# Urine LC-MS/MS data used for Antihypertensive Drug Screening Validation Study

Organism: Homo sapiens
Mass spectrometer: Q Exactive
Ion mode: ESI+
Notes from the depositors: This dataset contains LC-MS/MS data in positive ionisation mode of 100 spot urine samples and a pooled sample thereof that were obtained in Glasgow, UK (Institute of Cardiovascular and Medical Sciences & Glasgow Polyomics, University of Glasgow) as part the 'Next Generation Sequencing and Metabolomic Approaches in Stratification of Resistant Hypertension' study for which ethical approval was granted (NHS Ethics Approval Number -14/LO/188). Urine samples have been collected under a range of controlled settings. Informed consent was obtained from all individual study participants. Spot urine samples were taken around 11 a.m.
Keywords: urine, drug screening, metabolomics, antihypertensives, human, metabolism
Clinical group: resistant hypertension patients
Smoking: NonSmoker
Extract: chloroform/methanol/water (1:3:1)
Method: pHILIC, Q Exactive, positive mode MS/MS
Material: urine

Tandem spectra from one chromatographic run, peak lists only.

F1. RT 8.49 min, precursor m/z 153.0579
53.003,"57" | 61.028,"43" | 65.005,"59" | 71.049,"999" | 89.060,"38" | 112.050,"67" | 117.037,"35" | 135.047,"320" | 143.928,"30" | 153.056,"65"

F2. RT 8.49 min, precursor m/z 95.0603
53.998,"723" | 54.034,"534" | 67.029,"22" | 68.050,"252" | 95.060,"999"

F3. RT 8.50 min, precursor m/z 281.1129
53.039,"29" | 56.050,"33" | 79.055,"86" | 83.060,"78" | 84.044,"939" | 101.071,"31" | 107.049,"655" | 129.066,"104" | 130.050,"999" | 147.077,"107" |
152.071,"134" | 212.957,"22" | 240.024,"91"

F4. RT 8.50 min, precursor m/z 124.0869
83.060,"132" | 84.937,"30" | 96.044,"158" | 107.060,"32" | 124.087,"999"

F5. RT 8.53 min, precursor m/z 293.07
60.020,"38" | 86.060,"49" | 98.060,"91" | 161.033,"999" | 194.080,"74" | 212.093,"51" | 230.104,"111" | 266.799,"48"

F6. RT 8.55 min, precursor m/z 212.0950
53.002,"22" | 58.065,"155" | 59.049,"21" | 70.065,"8" | 72.081,"113" | 88.076,"42" | 90.092,"80" | 123.011,"129" | 125.108,"6" | 141.021,"8" |
150.102,"17" | 166.053,"5" | 168.069,"32" | 171.114,"13" | 212.096,"999"

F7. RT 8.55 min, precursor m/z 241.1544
58.065,"309" | 70.065,"54" | 84.080,"119" | 98.096,"26" | 125.024,"27" | 125.108,"30" | 128.107,"25" | 144.101,"11" | 164.072,"6" | 168.101,"7" |
171.114,"32" | 196.097,"49" | 241.153,"999"

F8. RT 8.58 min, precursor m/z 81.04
53.998,"266" | 54.034,"999" | 68.976,"22"

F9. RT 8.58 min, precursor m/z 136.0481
68.050,"65" | 91.054,"131" | 95.060,"999" | 119.035,"140"

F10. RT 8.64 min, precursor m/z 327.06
62.929,"24" | 64.927,"49" | 85.029,"29" | 92.050,"46" | 93.057,"152" | 98.984,"186" | 118.052,"85" | 119.061,"30" | 151.032,"999" | 189.882,"160" |
191.878,"73" | 280.810,"110" | 303.825,"49"

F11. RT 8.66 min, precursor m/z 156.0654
65.039,"21" | 67.042,"29" | 68.050,"59" | 80.049,"225" | 81.057,"126" | 82.065,"122" | 86.060,"190" | 95.060,"97" | 96.044,"56" | 109.053,"999" |
110.060,"456" | 114.055,"59" | 114.066,"78" | 115.069,"136" | 120.044,"55" | 128.070,"77" | 138.056,"975" | 156.065,"516"

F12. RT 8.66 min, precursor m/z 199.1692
53.002,"83" | 55.054,"159" | 69.070,"999" | 83.085,"53" | 111.116,"723" | 156.064,"105" | 158.030,"24" | 158.153,"30" | 171.088,"172"

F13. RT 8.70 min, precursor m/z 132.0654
55.018,"235" | 55.043,"29" | 58.066,"174" | 60.045,"92" | 61.888,"32" | 70.065,"47" | 72.045,"999" | 73.028,"45" | 86.060,"135" | 90.055,"552" |
107.951,"37" | 114.055,"702" | 114.091,"153" | 115.100,"43"

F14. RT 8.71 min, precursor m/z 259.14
84.081,"310" | 114.066,"999" | 146.082,"418"

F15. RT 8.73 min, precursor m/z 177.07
112.040,"39" | 124.101,"22" | 131.060,"25" | 131.069,"165" | 135.042,"21" | 136.048,"999" | 149.071,"37" | 177.066,"258"

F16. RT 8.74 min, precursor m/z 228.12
70.065,"32" | 86.071,"35" | 114.066,"999" | 115.062,"141" | 115.069,"798" | 166.098,"33"

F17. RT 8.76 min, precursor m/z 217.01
62.929,"451" | 109.966,"36" | 112.051,"37" | 122.962,"141" | 123.982,"73" | 125.023,"40" | 175.988,"36" | 193.998,"999" | 217.014,"181"

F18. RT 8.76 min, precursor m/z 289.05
62.929,"526" | 109.966,"23" | 112.050,"43" | 114.066,"38" | 122.961,"175" | 123.982,"46" | 166.004,"27" | 193.998,"999" | 217.014,"101" | 289.047,"591"

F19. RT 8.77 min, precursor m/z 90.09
70.065,"112" | 72.081,"999" | 90.091,"513"

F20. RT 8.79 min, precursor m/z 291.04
64.927,"426" | 112.051,"33" | 124.959,"162" | 125.980,"53" | 195.997,"999" | 200.819,"23" | 219.014,"121" | 291.043,"520"

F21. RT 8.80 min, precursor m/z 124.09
61.078,"30" | 80.049,"31" | 83.060,"153" | 96.044,"59" | 124.087,"999"

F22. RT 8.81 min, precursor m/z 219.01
64.927,"462" | 84.044,"21" | 112.051,"40" | 124.959,"95" | 125.980,"63" | 168.002,"36" | 195.997,"999" | 219.013,"173"

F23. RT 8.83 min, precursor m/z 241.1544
58.065,"305" | 70.065,"71" | 84.081,"149" | 98.096,"26" | 128.107,"35" | 144.101,"7" | 196.097,"42" | 241.153,"999"

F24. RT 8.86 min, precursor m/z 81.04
53.998,"347" | 54.034,"999" | 59.928,"22" | 65.962,"25"

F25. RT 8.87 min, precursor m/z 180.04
53.039,"22" | 56.965,"999" | 66.000,"28" | 97.991,"69" | 105.034,"142" | 116.002,"76" | 164.856,"32" | 172.913,"32"

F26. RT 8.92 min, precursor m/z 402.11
62.929,"327" | 112.051,"28" | 114.066,"63" | 122.962,"145" | 123.982,"82" | 151.977,"25" | 175.988,"28" | 193.998,"828" | 217.014,"93" | 289.048,"999"

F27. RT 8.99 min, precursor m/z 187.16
65.098,"34" | 72.053,"32" | 74.096,"999" | 86.032,"35" | 114.066,"410"

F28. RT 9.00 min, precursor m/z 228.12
86.071,"46" | 87.074,"20" | 114.066,"999" | 115.062,"145" | 115.069,"764"

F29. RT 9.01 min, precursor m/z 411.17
109.050,"31" | 121.051,"22" | 128.046,"42" | 149.045,"44" | 153.040,"102" | 166.073,"999" | 167.056,"231" | 298.116,"24"

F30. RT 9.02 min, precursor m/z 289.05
62.929,"209" | 114.066,"999" | 115.070,"40" | 122.962,"81" | 123.982,"51" | 193.998,"437" | 217.014,"54" | 227.123,"38" | 229.153,"39" | 289.048,"248"
